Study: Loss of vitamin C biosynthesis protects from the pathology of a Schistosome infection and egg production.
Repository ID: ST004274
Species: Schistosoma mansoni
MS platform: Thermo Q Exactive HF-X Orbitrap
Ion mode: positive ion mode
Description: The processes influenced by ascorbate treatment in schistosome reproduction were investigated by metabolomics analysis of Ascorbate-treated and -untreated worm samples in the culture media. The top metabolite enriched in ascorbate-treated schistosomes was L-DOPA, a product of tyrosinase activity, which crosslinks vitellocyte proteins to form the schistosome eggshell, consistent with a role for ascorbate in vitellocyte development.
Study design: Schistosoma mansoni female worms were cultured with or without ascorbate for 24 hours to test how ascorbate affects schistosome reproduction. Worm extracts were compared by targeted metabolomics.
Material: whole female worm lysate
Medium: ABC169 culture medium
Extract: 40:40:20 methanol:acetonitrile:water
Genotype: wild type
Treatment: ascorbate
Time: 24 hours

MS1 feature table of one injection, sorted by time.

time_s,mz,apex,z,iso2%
350,90.091,3.0e5,-,-
350,159.091,2.2e5,-,-
350,194.117,1.3e5,-,-
351,267.119,5.7e5,-,-
351,243.108,4.9e5,-,-
351,760.581,4.6e5,-,-
351,170.092,3.5e5,-,-
351,717.058,3.0e5,-,-
352,122.081,1.8e6,-,-
352,104.070,1.6e6,-,-
352,171.112,8.1e5,-,-
352,124.087,3.6e5,-,-
352,463.145,2.6e5,-,-
352,836.613,2.2e5,-,-
352,125.071,1.9e5,-,-
352,834.599,1.8e5,-,-
354,234.076,8.0e5,-,-
354,811.600,2.8e5,-,-
354,115.086,2.1e5,-,-
354,174.038,1.7e5,-,-
355,327.157,2.0e6,-,-
355,212.102,6.0e5,-,-
355,99.055,4.3e5,-,-
355,711.068,4.0e5,-,-
355,322.186,3.5e5,-,-
355,148.096,2.9e5,-,-
355,243.052,1.6e5,-,-
356,190.012,4.8e5,-,-
356,259.113,4.6e5,-,-
356,76.039,2.2e5,-,-
356,198.088,1.5e5,-,-
357,713.064,4.0e5,-,-
357,129.102,2.2e5,-,-
357,281.063,2.1e5,-,-
357,230.139,1.7e5,-,-
358,116.092,1.5e6,-,-
358,715.061,4.7e5,-,-
358,138.055,4.6e5,-,-
358,362.083,4.1e5,-,-
358,84.044,3.7e5,-,-
358,136.021,3.0e5,-,-
358,313.142,2.2e5,-,-
359,810.598,4.9e5,-,-
360,250.050,1.7e6,-,-
360,117.068,1.6e6,-,-
360,782.566,7.2e5,1,-
360,328.161,2.9e5,-,-
360,115.727,2.7e5,-,-
360,77.845,1.9e5,-,-
362,194.047,4.8e5,-,-
362,774.496,3.7e5,-,-
363,119.083,1.3e6,-,-
363,176.139,5.0e5,-,-
363,760.582,3.8e5,1,-
363,472.174,2.1e5,-,-
364,231.133,1.5e6,-,-
364,115.742,1.0e6,-,-
364,77.879,2.8e5,-,-
366,271.142,6.5e5,-,-
366,117.109,5.0e5,-,-
366,375.097,4.6e5,-,-
366,160.042,2.8e5,-,-
366,268.103,2.2e5,-,-
367,116.060,1.9e6,-,-
367,84.081,3.0e5,-,-
367,391.071,2.5e5,-,-
368,116.415,5.2e5,-,-
368,115.727,4.9e5,-,-
368,165.054,3.8e5,-,-
370,116.060,2.5e6,-,-
370,157.097,2.1e6,-,-
370,288.202,1.3e6,-,-
370,116.085,1.1e6,-,-
370,116.400,7.8e5,-,-
370,309.125,7.8e5,-,-
370,117.098,5.9e5,-,-
370,98.096,5.3e5,-,-
371,120.081,1.0e6,-,-
372,283.069,1.4e6,-,-
372,322.054,6.9e5,-,-
373,152.056,9.5e5,-,-
373,225.421,9.4e5,-,-
373,368.165,9.2e5,-,-
373,138.052,7.6e5,-,-
373,118.090,6.8e5,-,-
373,73.084,4.2e5,-,-
373,98.060,4.0e5,-,-
373,77.810,3.1e5,-,-
374,160.034,1.0e6,-,-
374,114.091,9.4e5,-,-
374,284.098,9.0e5,-,-
374,115.045,5.6e5,-,-
374,100.342,2.9e5,-,-
375,72.081,2.5e6,-,-
375,70.054,9.6e5,-,-
375,128.070,8.1e5,-,-
375,152.057,6.1e5,-,-
375,300.470,4.9e5,-,-
375,166.053,4.7e5,-,-
375,77.822,3.7e5,-,-
375,84.044,3.7e5,-,-
375,71.062,3.4e5,-,-
376,559.123,4.1e5,-,-
376,82.065,3.5e5,-,-
377,115.742,1.3e6,-,-
377,225.418,1.1e6,-,-
377,117.070,1.0e6,-,-
377,117.109,5.7e5,-,-
377,240.103,4.3e5,-,-
377,158.092,2.6e5,-,-
379,80.049,1.1e6,-,-
379,114.055,7.1e5,-,-
379,295.286,5.6e5,-,-
379,543.149,5.3e5,-,-
379,376.137,3.4e5,-,-
380,194.117,4.9e5,-,-
380,77.867,3.5e5,-,-
381,282.119,1.2e6,-,-
381,244.190,4.6e5,-,-
381,498.293,3.4e5,-,-
382,199.180,1.1e6,-,-
382,239.088,3.8e5,-,-
382,239.129,3.6e5,-,-
382,185.165,3.2e5,-,-
382,239.080,2.9e5,-,-
382,128.107,2.2e5,-,-
383,241.154,1.1e6,-,-
383,521.167,7.9e5,-,-
383,759.265,6.9e5,-,-
383,260.196,5.7e5,-,-
383,240.082,2.8e5,-,-
383,84.081,2.6e5,-,-
383,238.136,2.5e5,-,-
384,454.300,6.7e5,-,-
384,184.169,5.9e5,-,-
384,133.031,1.9e5,-,-
384,472.174,1.9e5,-,-
385,515.158,1.9e6,1,19
385,797.220,4.1e5,-,-
385,975.382,3.1e5,-,-
385,194.129,1.6e5,-,-
387,178.122,1.8e6,-,-
387,737.283,1.4e6,1,-
387,239.174,1.3e6,-,-
387,239.038,1.2e6,-,-
387,102.127,9.0e5,-,-
387,537.141,5.2e5,-,-
387,775.237,4.2e5,-,-
387,521.154,3.1e5,-,-
387,167.089,2.5e5,-,-
388,781.247,5.4e5,-,-
388,239.118,3.7e5,-,-
388,760.267,2.8e5,-,-
388,239.130,2.4e5,-,-
389,162.129,7.6e5,-,-
389,123.116,5.1e5,-,-
389,259.113,3.8e5,-,-
389,119.119,3.7e5,-,-
389,229.154,3.7e5,-,-
389,402.178,2.8e5,-,-
389,753.251,2.6e5,-,-
389,81.070,1.5e5,-,-
389,119.083,1.3e5,-,-
389,77.865,1.2e5,-,-
390,118.125,1.8e6,-,-
390,118.146,1.4e6,-,-
390,302.113,9.4e5,-,-
390,115.123,7.0e5,-,-
390,315.017,3.5e5,-,-
390,306.158,3.4e5,-,-
390,318.078,2.9e5,-,-
390,154.005,2.9e5,-,-
390,420.179,2.7e5,-,-
390,294.180,2.6e5,-,-
390,360.179,2.5e5,-,-
390,356.220,2.2e5,-,-
390,126.055,1.5e5,-,-
390,143.081,1.5e5,-,-
390,262.201,1.3e5,-,-
391,299.043,1.2e6,-,-
391,113.107,8.1e5,-,-
391,170.063,6.8e5,-,-
391,322.186,2.6e5,-,-
391,146.081,1.6e5,-,-
392,309.137,1.1e6,-,-
392,113.071,1.2e5,-,-
393,188.074,1.1e6,-,-
393,111.091,3.3e5,-,-
393,118.064,2.4e5,-,-
393,118.083,2.3e5,-,-
393,138.054,1.7e5,-,-
393,102.034,1.5e5,-,-
393,189.123,1.1e5,-,-
393,162.129,1.0e5,-,-
394,208.990,2.6e5,-,-
394,140.068,2.2e5,-,-
394,222.004,2.0e5,-,-
394,263.060,1.3e5,-,-
394,332.330,1.2e5,-,-
394,252.170,9.8e4,-,-
